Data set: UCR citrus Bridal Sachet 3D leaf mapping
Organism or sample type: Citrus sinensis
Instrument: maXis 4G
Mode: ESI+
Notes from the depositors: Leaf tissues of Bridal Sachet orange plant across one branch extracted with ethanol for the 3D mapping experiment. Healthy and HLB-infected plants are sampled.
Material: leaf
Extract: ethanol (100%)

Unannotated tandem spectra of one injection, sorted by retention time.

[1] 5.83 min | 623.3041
mass = [177.110, 272.979, 273.160, 281.175, 321.199, 323.146, 324.144, 351.144, 360.125, 361.165, 371.962, 377.188, 493.241, 515.176, 520.471, 534.985, 576.117, 621.420];
ab = [3, 5, 4, 4, 4, 64, 13, 4, 4, 4, 4, 3, 4, 3, 4, 3, 3, 100];

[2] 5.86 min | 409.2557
mass = [119.017, 134.077, 157.889, 191.021, 215.018, 227.086, 229.069, 240.940, 295.040, 329.109, 337.093, 359.440, 367.183, 389.185, 389.242, 394.029, 407.227, 409.254];
ab = [4, 6, 5, 5, 7, 4, 5, 4, 4, 4, 4, 4, 7, 6, 4, 6, 6, 100];

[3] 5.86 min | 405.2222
mass = [84.090, 127.036, 139.110, 159.114, 177.050, 177.089, 179.012, 192.016, 251.044, 299.107, 300.118, 303.338, 351.212, 373.088, 374.089, 385.180, 403.129, 405.225];
ab = [5, 4, 6, 8, 4, 4, 4, 4, 4, 4, 4, 4, 4, 11, 8, 5, 19, 100];

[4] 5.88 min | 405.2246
mass = [165.995, 177.131, 199.031, 205.090, 234.980, 249.011, 256.884, 259.077, 285.107, 299.051, 299.113, 310.977, 323.124, 384.173, 389.179, 390.080, 403.145, 403.213];
ab = [88, 77, 97, 56, 65, 65, 59, 74, 65, 68, 100, 88, 88, 59, 85, 65, 91, 79];

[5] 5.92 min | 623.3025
mass = [137.085, 212.978, 229.142, 269.069, 278.218, 281.177, 308.922, 323.079, 323.144, 324.146, 325.150, 335.249, 359.082, 415.962, 491.126, 621.351, 621.417, 621.470];
ab = [2, 2, 2, 2, 2, 2, 2, 3, 100, 22, 3, 2, 3, 2, 2, 3, 19, 3];

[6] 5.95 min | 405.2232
mass = [117.091, 135.109, 230.129, 233.171, 259.056, 273.063, 273.088, 275.070, 296.155, 317.026, 332.038, 347.074, 357.058, 373.132, 374.100, 375.068, 389.182, 405.224];
ab = [2, 4, 4, 2, 2, 3, 3, 2, 3, 3, 5, 8, 4, 2, 4, 7, 3, 100];

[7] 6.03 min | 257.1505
mass = [130.997, 136.924, 140.069, 149.015, 184.993, 203.030, 212.032, 214.032, 219.022, 221.038, 226.045, 234.046, 234.819, 241.038, 241.252, 242.003, 257.153];
ab = [9, 17, 9, 13, 9, 12, 18, 15, 13, 12, 17, 17, 23, 5, 10, 7, 100];

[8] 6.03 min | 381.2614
mass = [89.070, 129.099, 145.099, 188.104, 212.909, 231.158, 276.075, 357.080, 379.244, 381.261];
ab = [10, 8, 4, 9, 10, 8, 9, 10, 10, 100];

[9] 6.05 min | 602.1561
mass = [87.042, 259.166, 285.107, 328.097, 341.067, 351.041, 359.094, 360.078, 360.126, 387.042, 389.121, 389.172, 390.127, 433.057, 434.009, 446.699, 465.083, 599.213];
ab = [9, 8, 10, 8, 15, 8, 18, 13, 9, 8, 100, 9, 13, 9, 8, 8, 10, 8];

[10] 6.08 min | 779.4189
mass = [91.043, 175.146, 266.929, 374.043, 391.222, 393.230, 469.193, 480.331, 487.203, 506.367, 543.374, 551.281, 560.367, 561.375, 711.347, 723.449, 734.497, 779.416];
ab = [9, 7, 7, 7, 7, 6, 11, 7, 10, 7, 7, 10, 8, 8, 9, 7, 11, 100];

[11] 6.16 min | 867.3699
mass = [151.012, 228.096, 437.198, 449.032, 453.052, 453.165, 454.171, 455.171, 499.283, 501.198, 561.690, 600.661, 668.001, 688.436, 710.830, 711.072, 823.439, 857.378];
ab = [9, 10, 20, 12, 8, 100, 15, 9, 8, 6, 10, 8, 8, 6, 6, 6, 6, 6];

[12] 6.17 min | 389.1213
mass = [147.117, 151.114, 171.009, 179.034, 227.056, 241.195, 269.042, 278.213, 313.074, 330.031, 331.103, 332.085, 341.073, 351.249, 359.075, 373.084, 386.311, 387.215];
ab = [13, 12, 12, 13, 21, 18, 12, 13, 29, 13, 13, 22, 48, 14, 100, 12, 18, 14];

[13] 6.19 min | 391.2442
mass = [234.189, 256.036, 299.016, 313.068, 331.056, 333.091, 341.065, 342.168, 345.075, 350.882, 356.065, 359.071, 360.088, 366.148, 374.093, 375.122, 389.124, 391.243];
ab = [1, 1, 2, 3, 2, 2, 5, 3, 1, 2, 2, 5, 2, 1, 1, 2, 31, 100];

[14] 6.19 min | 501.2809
mass = [85.021, 101.025, 189.095, 193.062, 197.054, 268.099, 300.016, 345.137, 354.937, 379.383, 397.150, 398.198, 400.163, 403.058, 434.155, 436.845, 499.325, 501.280];
ab = [9, 9, 10, 7, 7, 11, 7, 7, 9, 7, 9, 10, 9, 7, 9, 7, 15, 100];

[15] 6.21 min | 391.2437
mass = [169.011, 179.003, 230.089, 313.072, 326.959, 331.070, 331.119, 341.068, 343.050, 356.048, 356.080, 359.077, 372.214, 373.099, 376.909, 389.121, 389.242, 391.246];
ab = [8, 8, 6, 15, 8, 16, 6, 19, 11, 7, 7, 43, 9, 6, 7, 90, 15, 100];

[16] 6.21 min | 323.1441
mass = [121.101, 211.128, 229.028, 233.030, 245.159, 247.086, 255.085, 266.207, 298.739, 306.098, 323.148];
ab = [6, 5, 12, 9, 12, 6, 8, 12, 10, 11, 100];

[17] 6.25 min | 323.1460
mass = [141.073, 151.116, 153.127, 161.130, 175.061, 191.024, 196.085, 218.952, 288.896, 301.161, 303.134, 319.989, 321.140, 323.144];
ab = [8, 8, 7, 6, 8, 6, 6, 11, 8, 4, 8, 6, 8, 100];

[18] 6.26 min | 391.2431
mass = [95.083, 152.989, 203.035, 209.098, 259.022, 267.964, 298.041, 311.051, 330.027, 331.078, 335.149, 341.071, 359.084, 360.073, 374.110, 375.010, 389.125, 391.244];
ab = [6, 7, 9, 7, 6, 7, 7, 8, 7, 10, 6, 16, 15, 11, 12, 9, 68, 100];

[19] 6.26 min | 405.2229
mass = [163.113, 177.047, 183.026, 220.118, 225.068, 238.991, 241.066, 283.178, 285.094, 286.952, 322.155, 331.167, 357.161, 373.081, 387.206, 403.140, 403.283, 405.225];
ab = [7, 8, 16, 8, 7, 7, 9, 7, 11, 7, 7, 11, 9, 19, 13, 13, 7, 100];

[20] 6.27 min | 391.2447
mass = [122.058, 161.053, 211.025, 247.082, 250.168, 264.989, 270.928, 298.049, 312.004, 313.061, 316.056, 345.049, 357.089, 359.069, 360.049, 389.122, 389.253, 391.242];
ab = [1, 2, 2, 2, 2, 1, 2, 1, 2, 2, 1, 1, 2, 4, 2, 26, 2, 100];

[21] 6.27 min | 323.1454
mass = [124.989, 147.057, 173.136, 177.152, 182.070, 219.210, 230.859, 236.056, 258.055, 277.087, 305.250, 323.145];
ab = [8, 11, 9, 7, 14, 11, 12, 9, 7, 13, 12, 100];

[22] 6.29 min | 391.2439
mass = [149.014, 213.042, 215.015, 217.044, 228.032, 240.995, 270.913, 283.030, 297.041, 306.962, 319.970, 331.082, 341.065, 343.091, 359.071, 371.044, 389.123, 391.246];
ab = [2, 2, 2, 2, 2, 2, 2, 2, 2, 2, 3, 2, 4, 2, 9, 3, 25, 100];

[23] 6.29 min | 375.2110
mass = [115.024, 122.105, 143.086, 199.105, 225.122, 243.029, 286.079, 297.078, 312.059, 340.089, 345.081, 354.162, 360.095, 361.079, 373.118, 375.215];
ab = [8, 6, 8, 6, 10, 10, 4, 6, 5, 6, 4, 7, 10, 7, 5, 100];

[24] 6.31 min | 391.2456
mass = [82.945, 95.078, 121.020, 135.041, 157.100, 169.012, 231.068, 275.087, 279.057, 308.118, 331.080, 334.181, 340.064, 341.069, 356.089, 359.075, 389.118, 391.246];
ab = [8, 7, 7, 6, 7, 7, 7, 7, 7, 9, 11, 10, 8, 11, 10, 19, 79, 100];

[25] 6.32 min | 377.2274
mass = [169.040, 197.050, 221.153, 240.947, 247.148, 261.322, 280.992, 284.022, 287.961, 300.118, 319.032, 334.985, 360.092, 373.109, 375.103, 375.211, 375.708, 377.231];
ab = [4, 5, 4, 5, 5, 4, 7, 4, 5, 6, 6, 6, 5, 5, 15, 10, 5, 100];

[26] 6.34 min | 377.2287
mass = [123.040, 192.090, 207.109, 255.026, 271.206, 288.118, 295.978, 307.007, 313.899, 314.073, 315.212, 316.764, 328.057, 360.092, 375.217, 377.228];
ab = [10, 6, 6, 6, 7, 8, 8, 12, 8, 4, 8, 4, 7, 11, 6, 100];

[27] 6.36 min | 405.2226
mass = [143.108, 149.093, 163.071, 175.096, 211.030, 212.966, 225.041, 230.900, 261.025, 289.989, 301.062, 307.151, 341.136, 359.128, 368.249, 382.161, 403.152, 405.221];
ab = [8, 10, 10, 8, 11, 12, 7, 8, 8, 10, 7, 8, 8, 9, 10, 13, 9, 100];

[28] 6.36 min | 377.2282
mass = [137.093, 149.124, 215.034, 217.067, 265.132, 286.059, 287.080, 307.138, 309.168, 314.082, 317.062, 358.048, 375.107, 375.209, 377.226];
ab = [8, 8, 11, 10, 7, 11, 10, 7, 6, 7, 5, 14, 54, 7, 100];

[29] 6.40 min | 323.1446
mass = [81.069, 93.031, 148.052, 166.156, 202.892, 210.900, 235.141, 241.796, 277.103, 289.021, 303.193, 323.145];
ab = [7, 9, 8, 9, 15, 7, 11, 9, 14, 16, 9, 100];

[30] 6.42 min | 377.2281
mass = [147.059, 203.020, 211.057, 241.162, 247.159, 271.057, 285.141, 287.152, 300.947, 328.960, 341.697, 342.069, 345.187, 358.270, 361.093, 375.108, 375.215, 377.230];
ab = [5, 6, 4, 7, 4, 7, 5, 4, 5, 6, 5, 5, 7, 8, 6, 16, 11, 100];

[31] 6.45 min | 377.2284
mass = [89.061, 111.120, 185.050, 207.137, 216.007, 230.152, 235.174, 268.966, 277.182, 305.028, 328.951, 335.029, 354.131, 357.043, 375.119, 375.214, 377.227];
ab = [5, 7, 7, 6, 5, 5, 3, 4, 6, 4, 3, 7, 7, 5, 5, 11, 100];

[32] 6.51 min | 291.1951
mass = [97.099, 145.096, 149.093, 163.036, 183.035, 191.145, 201.004, 204.955, 205.038, 233.057, 246.064, 248.986, 273.070, 273.162, 273.187, 275.199, 289.098, 291.198];
ab = [10, 11, 8, 12, 8, 15, 13, 9, 9, 6, 10, 12, 8, 9, 11, 27, 9, 100];

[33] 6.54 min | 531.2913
mass = [145.122, 149.096, 164.913, 200.997, 251.130, 303.981, 321.118, 403.028, 403.234, 403.658, 416.065, 434.205, 483.858, 493.227, 515.368, 528.404, 529.387, 531.292];
ab = [6, 3, 3, 4, 3, 3, 4, 3, 3, 3, 3, 4, 3, 4, 4, 6, 4, 100];

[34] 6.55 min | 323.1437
mass = [79.038, 79.052, 149.013, 159.114, 185.136, 205.125, 223.049, 241.187, 250.153, 273.984, 282.101, 292.195, 321.159, 323.145];
ab = [12, 8, 7, 10, 5, 8, 11, 7, 5, 6, 12, 8, 7, 100];

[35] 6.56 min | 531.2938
mass = [133.084, 247.128, 249.102, 251.134, 274.072, 277.206, 300.052, 303.155, 306.040, 321.256, 388.441, 403.290, 467.095, 472.076, 481.230, 528.780, 529.276, 531.292];
ab = [3, 5, 3, 6, 5, 3, 4, 7, 4, 5, 3, 4, 3, 3, 3, 3, 4, 100];

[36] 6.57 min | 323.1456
mass = [107.081, 121.023, 123.065, 147.115, 193.003, 220.871, 229.149, 235.997, 249.024, 250.188, 261.062, 277.251, 280.970, 303.143, 303.238, 321.164, 323.145];
ab = [27, 11, 11, 8, 9, 13, 10, 11, 9, 8, 9, 8, 8, 16, 9, 5, 100];

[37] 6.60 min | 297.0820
mass = [79.051, 158.899, 173.049, 179.060, 214.115, 221.971, 223.022, 225.043, 227.023, 230.086, 266.988, 268.003, 277.232, 279.087, 283.029, 285.026, 286.032, 297.086];
ab = [21, 16, 24, 12, 28, 17, 16, 22, 24, 24, 26, 21, 26, 29, 100, 12, 15, 16];

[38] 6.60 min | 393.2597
mass = [157.018, 164.980, 211.132, 213.192, 216.924, 222.952, 243.086, 244.094, 251.088, 261.013, 279.143, 289.084, 304.113, 333.176, 355.187, 360.076, 382.180, 393.262];
ab = [6, 4, 5, 5, 7, 6, 5, 5, 6, 7, 5, 5, 7, 5, 8, 5, 6, 100];

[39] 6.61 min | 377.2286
mass = [145.014, 165.084, 179.056, 196.025, 211.057, 241.175, 259.016, 260.059, 263.156, 306.185, 342.075, 357.018, 359.072, 365.160, 375.085, 375.134, 375.208, 377.230];
ab = [6, 9, 11, 4, 14, 6, 8, 9, 9, 7, 5, 7, 10, 8, 11, 4, 12, 100];

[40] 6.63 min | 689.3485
mass = [93.069, 133.084, 249.145, 257.092, 281.188, 289.135, 313.878, 331.186, 337.140, 415.282, 465.206, 466.213, 468.147, 552.698, 564.349, 595.910, 681.700, 689.352];
ab = [5, 5, 5, 5, 4, 3, 5, 4, 3, 4, 12, 9, 4, 4, 3, 4, 4, 100];

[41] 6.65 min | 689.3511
mass = [99.045, 148.082, 155.012, 186.989, 191.098, 217.089, 247.128, 260.178, 295.021, 385.054, 411.057, 447.341, 465.212, 528.314, 587.458, 600.227, 612.702, 689.349];
ab = [3, 3, 3, 3, 3, 4, 3, 3, 3, 3, 3, 3, 12, 3, 3, 3, 3, 100];

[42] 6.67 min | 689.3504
mass = [79.049, 81.065, 110.095, 144.077, 191.129, 259.022, 366.111, 367.139, 405.443, 425.181, 456.823, 465.215, 489.309, 501.022, 501.175, 573.605, 665.025, 689.349];
ab = [4, 3, 4, 6, 3, 4, 5, 3, 3, 4, 3, 9, 5, 3, 4, 3, 3, 100];

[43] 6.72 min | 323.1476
mass = [107.083, 107.097, 147.056, 147.068, 161.132, 162.136, 163.057, 169.103, 173.126, 219.088, 233.068, 246.970, 251.075, 267.117, 301.173, 323.144];
ab = [11, 12, 11, 8, 47, 9, 10, 11, 7, 6, 7, 9, 8, 11, 7, 100];

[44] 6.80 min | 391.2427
mass = [133.087, 143.010, 149.011, 167.090, 209.056, 236.955, 271.067, 297.173, 302.038, 315.090, 316.041, 345.211, 374.086, 388.709, 388.866, 389.120, 389.205, 391.247];
ab = [13, 11, 10, 7, 6, 6, 6, 6, 8, 9, 6, 6, 7, 6, 7, 48, 7, 100];

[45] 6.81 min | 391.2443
mass = [119.079, 149.024, 193.017, 195.063, 197.014, 223.060, 261.029, 275.043, 285.091, 313.039, 313.067, 329.101, 359.069, 373.123, 381.214, 389.120, 389.162, 391.243];
ab = [5, 4, 4, 6, 7, 8, 6, 6, 5, 6, 5, 5, 7, 5, 12, 44, 6, 100];

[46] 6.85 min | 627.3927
mass = [189.054, 221.062, 275.199, 281.173, 315.157, 316.162, 317.209, 319.158, 333.172, 334.176, 351.185, 352.186, 369.195, 369.242, 475.293, 609.386, 625.389, 627.387];
ab = [11, 10, 17, 9, 23, 14, 22, 9, 100, 12, 82, 27, 18, 10, 10, 12, 48, 40];

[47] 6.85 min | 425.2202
mass = [122.099, 221.149, 257.065, 260.170, 263.089, 304.201, 315.162, 326.708, 333.170, 334.189, 351.179, 352.171, 353.185, 369.099, 394.996, 415.739, 423.198, 425.214];
ab = [13, 13, 13, 12, 12, 14, 23, 14, 62, 13, 100, 25, 12, 12, 12, 14, 14, 26];

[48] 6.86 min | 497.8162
mass = [133.084, 177.110, 189.034, 230.152, 232.128, 298.675, 327.211, 337.236, 345.745, 348.222, 349.182, 351.175, 415.248, 437.243, 478.811, 481.254, 489.311, 489.802];
ab = [100, 93, 35, 43, 57, 32, 29, 47, 34, 38, 32, 35, 35, 30, 38, 73, 50, 38];

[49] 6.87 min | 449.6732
mass = [84.044, 119.017, 130.046, 131.052, 145.052, 177.026, 223.078, 223.132, 230.911, 243.041, 282.110, 388.147, 411.148, 412.164, 412.670, 416.199, 446.203, 449.674];
ab = [35, 10, 67, 13, 10, 13, 10, 10, 12, 16, 13, 10, 13, 19, 11, 10, 15, 100];

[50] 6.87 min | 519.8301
mass = [89.059, 133.083, 155.097, 166.087, 177.113, 221.144, 232.124, 274.180, 276.143, 326.204, 351.154, 370.232, 425.230, 437.227, 477.320, 481.267, 511.312, 511.822];
ab = [57, 100, 32, 34, 89, 43, 68, 34, 26, 34, 34, 26, 36, 35, 31, 32, 50, 47];

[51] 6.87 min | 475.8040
mass = [87.046, 89.058, 173.092, 177.105, 178.114, 216.135, 221.138, 232.126, 243.152, 250.181, 251.161, 258.978, 282.181, 283.182, 293.206, 348.227, 348.724, 456.305];
ab = [30, 100, 29, 30, 32, 28, 43, 61, 40, 34, 28, 30, 40, 28, 32, 28, 48, 31];

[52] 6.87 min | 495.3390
mass = [89.058, 133.086, 177.111, 208.133, 210.114, 221.138, 232.127, 250.038, 265.161, 301.194, 337.225, 348.228, 393.205, 459.283, 478.810, 481.267, 486.837, 493.315];
ab = [54, 35, 31, 17, 27, 23, 31, 16, 19, 17, 23, 32, 19, 18, 15, 19, 15, 100];

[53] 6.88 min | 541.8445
mass = [89.059, 133.085, 134.085, 166.097, 210.115, 221.137, 254.138, 276.167, 283.174, 304.192, 327.202, 348.222, 459.272, 503.308, 522.849, 525.282, 533.331, 541.841];
ab = [100, 79, 23, 31, 68, 63, 40, 28, 30, 28, 40, 37, 28, 36, 24, 32, 59, 41];

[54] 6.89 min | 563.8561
mass = [89.058, 133.088, 177.111, 210.118, 221.139, 243.151, 254.138, 276.149, 298.158, 299.155, 337.214, 344.227, 481.257, 499.272, 503.302, 525.283, 553.366, 561.376];
ab = [37, 100, 44, 77, 29, 20, 35, 31, 16, 16, 16, 26, 23, 23, 21, 27, 24, 19];

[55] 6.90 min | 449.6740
mass = [76.037, 84.045, 119.083, 130.050, 177.032, 188.061, 194.128, 243.041, 252.098, 253.096, 281.134, 409.155, 412.164, 418.156, 433.677, 434.170, 441.164, 449.675];
ab = [8, 38, 7, 66, 15, 7, 6, 19, 11, 8, 6, 7, 6, 6, 9, 15, 19, 100];

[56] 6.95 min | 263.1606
mass = [133.097, 134.993, 137.067, 167.023, 176.069, 203.066, 216.965, 216.986, 241.137, 263.160];
ab = [11, 8, 9, 7, 8, 8, 5, 6, 11, 100];

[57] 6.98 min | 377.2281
mass = [179.035, 181.044, 207.038, 218.111, 272.054, 282.942, 283.111, 286.957, 290.096, 295.092, 315.210, 341.259, 355.143, 359.214, 375.105, 375.173, 375.219, 377.227];
ab = [11, 9, 8, 10, 9, 9, 9, 10, 9, 10, 11, 10, 9, 9, 16, 13, 29, 100];

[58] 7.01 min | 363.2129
mass = [164.079, 203.054, 229.071, 256.062, 267.091, 292.794, 292.948, 305.104, 305.126, 322.068, 334.943, 336.892, 336.957, 341.197, 342.167, 361.087, 361.231, 363.214];
ab = [10, 8, 8, 7, 7, 5, 6, 6, 7, 8, 13, 6, 6, 8, 11, 4, 74, 100];

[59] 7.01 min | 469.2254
mass = [121.096, 180.991, 219.004, 236.028, 242.091, 299.120, 301.025, 305.167, 331.113, 343.122, 362.918, 379.687, 451.194, 460.220, 460.728, 461.220, 462.664, 469.221];
ab = [11, 12, 10, 12, 18, 31, 11, 15, 15, 12, 12, 18, 14, 100, 29, 15, 15, 27];

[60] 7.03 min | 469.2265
mass = [99.041, 132.988, 133.085, 135.021, 165.127, 273.109, 285.105, 299.117, 301.099, 322.108, 346.180, 348.173, 357.156, 434.933, 440.665, 460.223, 460.719, 469.227];
ab = [10, 14, 12, 13, 14, 13, 10, 52, 11, 15, 12, 11, 13, 11, 21, 100, 83, 36];
